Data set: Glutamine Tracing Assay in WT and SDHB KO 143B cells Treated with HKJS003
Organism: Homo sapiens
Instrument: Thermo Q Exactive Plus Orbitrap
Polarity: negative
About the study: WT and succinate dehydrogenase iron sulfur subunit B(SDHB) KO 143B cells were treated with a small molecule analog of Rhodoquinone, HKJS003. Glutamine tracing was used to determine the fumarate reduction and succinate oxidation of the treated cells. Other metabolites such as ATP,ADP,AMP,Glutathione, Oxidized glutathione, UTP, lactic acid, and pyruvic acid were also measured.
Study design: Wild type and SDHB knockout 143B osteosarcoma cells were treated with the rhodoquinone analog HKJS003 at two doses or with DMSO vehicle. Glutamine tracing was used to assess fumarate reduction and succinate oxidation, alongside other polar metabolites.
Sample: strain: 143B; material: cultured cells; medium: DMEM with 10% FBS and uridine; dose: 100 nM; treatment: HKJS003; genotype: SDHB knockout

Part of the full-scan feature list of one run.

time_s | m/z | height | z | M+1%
752 | 215.093 | 9.1e4 | - | -
752 | 188.093 | 9.1e4 | - | -
752 | 219.088 | 8.7e4 | - | -
752 | 212.057 | 8.6e4 | - | -
752 | 190.062 | 8.6e4 | - | -
752 | 227.105 | 8.4e4 | - | -
752 | 207.088 | 8.3e4 | - | -
752 | 186.067 | 8.2e4 | - | -
752 | 172.070 | 8.0e4 | - | -
752 | 135.038 | 7.9e4 | - | -
752 | 223.074 | 7.9e4 | - | -
752 | 155.045 | 7.5e4 | - | -
752 | 227.068 | 7.1e4 | - | -
752 | 144.019 | 7.1e4 | - | -
752 | 187.073 | 7.0e4 | - | -
752 | 108.032 | 6.9e4 | - | -
752 | 126.019 | 6.8e4 | - | -
752 | 131.043 | 6.5e4 | - | -
752 | 229.073 | 6.2e4 | - | -
752 | 304.057 | 5.8e4 | - | -
752 | 242.068 | 5.7e4 | - | -
752 | 163.051 | 5.7e4 | - | -
752 | 197.058 | 5.6e4 | - | -
752 | 238.073 | 5.5e4 | - | -
752 | 264.101 | 5.5e4 | - | -
752 | 266.116 | 5.3e4 | - | -
752 | 96.044 | 5.2e4 | - | -
752 | 121.059 | 5.1e4 | - | -
754 | 117.020 | 2.1e5 | - | -
754 | 76.003 | 1.7e5 | - | -
754 | 142.040 | 1.2e5 | - | -
754 | 176.057 | 1.2e5 | - | -
754 | 118.004 | 1.0e5 | - | -
754 | 149.054 | 9.5e4 | - | -
754 | 189.041 | 9.5e4 | - | -
754 | 180.077 | 9.3e4 | - | -
754 | 168.041 | 8.7e4 | - | -
754 | 117.045 | 8.0e4 | - | -
754 | 174.041 | 7.9e4 | - | -
754 | 164.057 | 7.4e4 | - | -
